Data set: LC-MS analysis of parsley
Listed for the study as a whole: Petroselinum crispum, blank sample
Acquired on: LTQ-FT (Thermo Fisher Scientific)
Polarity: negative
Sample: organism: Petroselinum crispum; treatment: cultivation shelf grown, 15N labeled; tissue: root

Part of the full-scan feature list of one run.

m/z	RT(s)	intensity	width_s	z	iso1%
567.3431	5657	6.6e4	70	1	27
521.3120	5695	1.4e4	19	1	33
565.3534	5724	1.6e4	21	1	35
613.2805	5751	1.2e4	16	1	36
407.2834	5767	1.2e4	130	-	-
804.5060	5796	1.9e4	13	1	42
1088.7969	5796	1.8e4	13	-	-
649.1405	5796	1.2e4	11	1	31
326.2250	5802	3.3e4	34	1	23
271.2279	5804	1.5e4	26	1	22
1089.7997	5822	1.4e4	11	1	42
1078.7687	5822	1.2e4	13	1	69
271.2278	5830	1.7e4	26	-	-
471.2751	5830	1.3e4	18	1	28
271.2279	5838	1.5e4	24	-	-
371.0991	5841	4.3e4	48	1	17
454.2738	5946	1.5e4	15	-	-
661.3638	5948	2.4e4	20	1	41
685.4813	5948	2.0e4	326	-	-
297.2435	5948	1.3e4	36	1	20
649.1408	5951	1.2e4	13	1	34
407.2653	5953	2.5e4	31	1	19
471.2751	5953	1.4e4	25	1	33
453.2708	5956	6.9e4	31	1	18
315.2540	5956	1.2e4	36	-	-
340.2407	5966	3.7e4	20	1	20
854.4882	5966	3.2e4	13	1	56
649.1407	5966	1.8e4	10	1	26
570.1984	5966	1.7e4	13	1	19
854.4884	5984	3.4e4	24	1	55
1078.7686	5984	1.9e4	13	1	73
649.1407	5984	1.8e4	11	1	24
570.1985	5984	1.6e4	24	1	17
836.4775	5987	1.2e4	24	1	46
447.2752	6005	5.7e4	16	1	23
583.3640	6010	2.2e4	15	1	40
397.2547	6023	1.5e4	201	-	-
445.2393	6028	1.8e4	30	1	25
454.2743	6028	1.4e4	20	-	-
271.2278	6033	3.1e4	7	1	24
271.2279	6038	4.8e4	10	1	15
679.5004	6038	1.7e4	15	1	38
454.2740	6038	1.4e4	10	1	15
653.4269	6050	3.2e4	17	1	34
454.2737	6052	1.5e4	17	-	-
549.3437	6057	1.4e4	12	1	39
565.3536	6062	5.9e4	15	1	34
555.3247	6062	2.3e4	15	1	38
297.2436	6072	1.2e4	30	-	-
532.3198	6084	1.3e4	18	1	42
454.2743	6100	2.0e4	53	-	-
809.3970	6110	3.4e4	20	1	47
454.2741	6110	2.1e4	28	-	-
723.5270	6120	3.2e4	33	1	37
445.2393	6120	2.6e4	87	1	19
315.2541	6122	4.9e4	33	1	17
444.2455	6132	1.2e4	25	-	-
444.2456	6143	1.3e4	38	-	-
655.4428	6148	1.4e4	18	1	33
565.3537	6148	1.2e4	10	1	28
407.2656	6155	2.3e4	180	1	22
1089.8006	6155	1.8e4	81	1	39
583.3527	6155	1.3e4	204	1	20
505.3754	6155	1.2e4	194	1	22
439.2837	6158	2.0e4	242	-	-
299.2592	6168	5.1e4	43	-	-
707.5322	6168	4.4e4	41	1	35
537.3054	6181	2.4e4	148	-	-
454.2745	6199	2.6e4	39	-	-
621.4010	6209	3.5e4	18	1	34
635.4168	6209	3.4e4	15	1	36
470.2614	6222	1.7e4	85	-	-
573.3240	6235	1.9e4	281	1	24
517.2613	6238	1.2e4	283	-	-
561.3227	6256	2.0e4	13	1	33
623.3721	6259	5.4e4	18	1	32
551.2939	6259	3.1e4	13	1	29
1221.8080	6259	1.4e4	16	1	80
553.3094	6261	2.0e4	13	1	34
613.3516	6264	1.2e4	13	1	35
495.3465	6296	1.9e4	227	-	-
687.5785	6296	1.7e4	184	-	-
749.0681	6308	2.9e4	10	1	32
649.1426	6308	2.9e4	15	1	28
703.0615	6311	5.1e4	12	-	-
336.8590	6311	2.0e4	11	1	7
816.9663	6311	1.4e4	12	1	29
802.9869	6311	1.4e4	9	1	29
